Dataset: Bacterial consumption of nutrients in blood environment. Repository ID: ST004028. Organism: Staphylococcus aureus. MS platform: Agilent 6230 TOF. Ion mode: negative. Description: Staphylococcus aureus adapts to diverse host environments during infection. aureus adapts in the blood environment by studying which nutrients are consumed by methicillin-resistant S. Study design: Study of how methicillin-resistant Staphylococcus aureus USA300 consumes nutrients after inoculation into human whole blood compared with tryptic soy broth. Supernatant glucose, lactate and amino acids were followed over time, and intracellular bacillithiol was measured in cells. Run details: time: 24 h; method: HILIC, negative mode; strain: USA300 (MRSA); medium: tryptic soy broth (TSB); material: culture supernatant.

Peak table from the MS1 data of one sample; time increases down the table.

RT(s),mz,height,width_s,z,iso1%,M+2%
106,437.141,3.2e4,4,-,-,-
106,301.022,2.1e4,4,-,-,-
106,465.127,1.9e4,8,-,-,-
106,269.070,1.8e4,8,-,-,-
106,491.177,1.4e4,4,-,-,-
106,411.156,1.3e4,4,-,-,-
106,475.166,1.3e4,6,-,-,-
106,299.076,1.3e4,8,-,-,-
106,287.002,1.1e4,15,-,-,-
106,296.078,6.2e3,4,-,-,-
107,201.801,3.3e4,8,-,-,-
107,478.206,2.6e4,8,-,-,-
107,337.070,2.2e4,9,-,-,-
107,431.175,1.8e4,5,-,-,-
107,298.139,1.6e4,6,-,-,-
107,464.192,1.5e4,8,-,-,-
107,193.814,1.4e4,9,-,-,-
107,494.190,8.4e3,4,-,-,-
108,508.214,3.9e4,5,-,-,-
108,173.055,3.4e4,5,-,-,-
108,1053.870,3.0e4,15,1,19,-
108,160.841,2.9e4,9,-,-,-
108,162.838,2.5e4,15,-,-,-
108,187.018,2.1e4,7,-,-,-
108,374.145,2.0e4,5,-,-,-
108,796.313,1.8e4,5,-,-,-
108,232.764,1.8e4,4,-,-,-
108,290.088,1.6e4,4,-,-,-
108,959.983,1.1e4,44,-,-,-
108,84.976,1.0e4,13,-,-,-
108,96.921,9.3e3,7,-,-,-
109,234.760,1.4e4,4,-,-,-
109,481.159,1.1e4,10,-,-,-
109,624.195,7.8e3,5,-,-,-
110,197.012,4.2e4,6,-,-,-
110,935.339,4.1e4,4,1,39,-
110,417.005,3.9e4,3,-,-,-
110,357.070,3.2e4,7,-,-,-
110,475.014,3.1e4,5,-,-,-
110,844.240,2.6e4,4,-,-,-
110,329.060,2.3e4,11,-,-,-
110,953.349,2.2e4,4,1,39,-
110,194.013,2.1e4,3,-,-,-
110,882.280,1.3e4,4,-,-,-
111,900.287,4.3e4,5,1,41,-
111,759.223,3.3e4,3,1,44,-
111,315.057,2.9e4,4,-,-,-
111,686.175,2.7e4,5,-,-,-
111,599.125,2.4e4,8,-,-,-
111,1059.982,2.0e4,4,-,-,-
111,330.050,1.9e4,4,-,-,-
111,376.944,1.8e4,3,-,-,-
111,333.027,1.0e4,6,-,-,-
111,1022.380,8.5e3,20,-,-,-
111,124.959,7.8e3,7,-,-,-
111,857.229,6.2e3,11,-,-,-
112,484.098,4.2e4,6,-,-,-
112,377.013,4.1e4,7,-,-,-
112,263.016,3.7e4,10,-,-,-
112,439.017,3.2e4,4,-,-,-
112,359.005,2.2e4,9,-,-,-
112,336.971,2.1e4,8,-,-,-
112,568.165,2.0e4,10,-,-,-
112,487.125,1.8e4,7,-,-,-
112,142.928,1.8e4,12,-,-,-
112,316.036,1.8e4,16,-,-,-
112,363.030,1.8e4,8,-,-,-
112,436.149,1.4e4,10,-,-,-
112,664.254,1.3e4,6,-,-,-
112,613.143,1.3e4,6,-,-,-
112,280.919,1.1e4,8,-,-,-
112,538.183,1.1e4,8,-,-,-
112,271.033,1.0e4,7,-,-,-
112,505.246,9.0e3,7,-,-,-
112,476.108,8.2e3,4,-,-,-
112,601.168,6.7e3,6,-,-,-
112,640.203,5.7e3,10,-,-,-
113,362.929,4.0e4,17,-,-,-
113,360.033,3.6e4,9,-,-,-
113,992.267,3.2e4,6,1,42,-
113,698.227,2.9e4,6,1,40,-
113,1090.243,1.7e4,6,1,42,-
113,585.108,1.5e4,4,-,-,-
113,670.171,1.3e4,8,-,-,-
113,658.173,1.2e4,8,-,-,-
113,375.110,1.1e4,8,-,-,-
113,361.031,1.0e4,7,-,-,-
113,542.158,9.0e3,9,-,-,-
113,419.065,8.1e3,6,-,-,-
113,594.187,7.9e3,10,-,-,-
113,338.991,7.6e3,5,-,-,-
113,537.111,7.6e3,6,-,-,-
113,400.081,7.2e3,7,-,-,-
113,614.155,6.3e3,5,-,-,-
113,596.206,6.1e3,16,-,-,-
113,521.204,5.9e3,13,-,-,-
114,1065.925,2.6e4,12,1,37,-
114,322.979,1.9e4,9,-,-,-
114,210.033,1.3e4,13,-,-,-
114,444.090,1.3e4,8,-,-,-
114,526.133,9.8e3,8,-,-,-
114,423.016,8.4e3,5,-,-,-
114,137.968,8.3e3,11,-,-,-
114,491.231,7.8e3,8,-,-,-
114,185.054,6.9e3,9,-,-,-
114,238.913,6.4e3,6,-,-,-
115,409.145,3.6e4,15,1,22,-
115,265.058,3.1e4,9,-,-,-
115,115.920,2.7e4,11,-,-,-
115,442.093,2.5e4,4,-,-,-
115,501.139,1.9e4,8,1,29,-
115,497.160,1.9e4,9,-,-,-
115,133.923,1.5e4,10,-,-,-
115,544.993,1.4e4,10,-,-,-
115,1056.963,1.4e4,12,-,-,-
115,294.024,1.3e4,9,-,-,-
115,573.147,1.2e4,5,-,-,-
115,642.971,1.2e4,10,-,-,-
115,383.092,1.1e4,7,-,-,-
115,365.046,1.0e4,9,-,-,-
115,782.349,8.6e3,6,-,-,-
115,460.098,7.6e3,5,-,-,-
115,584.180,6.0e3,12,-,-,-
115,479.024,5.8e3,6,-,-,-
115,141.923,5.4e3,13,-,-,-
115,612.193,5.3e3,12,-,-,-
115,290.088,5.1e3,8,-,-,-
116,283.032,2.3e4,10,-,-,-
116,565.189,2.2e4,10,-,-,-
116,459.170,2.2e4,6,1,28,-
116,386.035,2.2e4,12,-,-,-
116,399.081,2.1e4,9,-,-,-
116,523.013,1.9e4,11,-,-,-
116,239.982,1.5e4,17,-,-,-
116,593.186,1.4e4,10,-,-,-
116,381.022,1.4e4,6,-,-,-
116,116.926,9.0e3,11,-,-,-
116,414.088,6.4e3,7,-,-,-
116,791.093,5.3e3,9,-,-,-
117,343.028,4.0e4,5,1,17,-
117,647.064,4.0e4,8,-,-,-
117,510.088,2.5e4,9,-,-,-
117,621.181,1.7e4,9,1,40,-
117,683.286,1.5e4,8,-,-,-
117,285.048,1.1e4,9,-,-,-
117,557.139,1.0e4,7,-,-,-
117,623.197,1.0e4,7,-,-,-
117,271.994,9.8e3,12,-,-,-
117,463.086,9.0e3,7,-,-,-
117,473.096,8.3e3,7,-,-,-
117,362.026,7.8e3,10,-,-,-
117,1158.987,7.2e3,12,-,-,-
117,723.278,7.0e3,7,-,-,-
117,681.249,7.0e3,10,-,-,-
117,541.251,5.7e3,8,-,-,-
117,507.186,5.3e3,10,-,-,-
118,671.136,4.5e4,10,1,31,-
118,1125.340,4.0e4,9,1,50,18
118,517.133,2.0e4,10,1,32,-
118,567.145,1.9e4,5,-,-,-
118,455.087,1.9e4,11,-,-,-
118,454.114,1.6e4,8,-,-,-
118,1027.362,1.5e4,8,1,50,-
118,344.086,1.5e4,10,-,-,-
118,889.069,1.3e4,11,-,-,-
118,220.001,9.8e3,5,-,-,-
118,1003.295,9.7e3,7,1,57,-
118,416.103,6.8e3,8,-,-,-
118,419.073,6.2e3,5,-,-,-
118,590.176,6.1e3,7,-,-,-
118,415.076,5.8e3,9,-,-,-
119,388.064,3.3e4,15,-,-,-
119,329.011,2.2e4,7,-,-,-
119,114.933,2.0e4,14,-,-,-
119,602.196,1.9e4,13,1,32,-
119,554.177,1.7e4,8,-,-,-
119,445.156,1.5e4,6,-,-,-
119,383.050,1.2e4,6,-,-,-
119,395.128,1.1e4,12,-,-,-
119,624.207,1.0e4,11,-,-,-
119,272.923,9.5e3,15,-,-,-
119,543.137,8.2e3,6,-,-,-
119,385.065,8.0e3,9,-,-,-
119,656.212,7.1e3,13,-,-,-
120,669.271,1.4e4,6,1,42,-
120,251.043,1.0e4,9,-,-,-
120,323.062,8.4e3,7,-,-,-
120,197.894,7.7e3,13,-,-,-
120,253.041,5.6e3,6,-,-,-
120,735.226,5.2e3,27,-,-,-
121,527.174,2.2e4,13,1,29,-
121,987.046,1.7e4,13,1,33,-
121,431.141,1.5e4,7,-,-,-
121,891.385,1.3e4,10,1,46,-
121,225.063,7.3e3,8,-,-,-
121,252.950,7.2e3,7,-,-,-
121,422.991,6.3e3,4,-,-,-
121,529.127,5.8e3,8,-,-,-
122,282.961,4.1e4,11,-,-,-
122,747.129,2.9e4,13,1,25,-
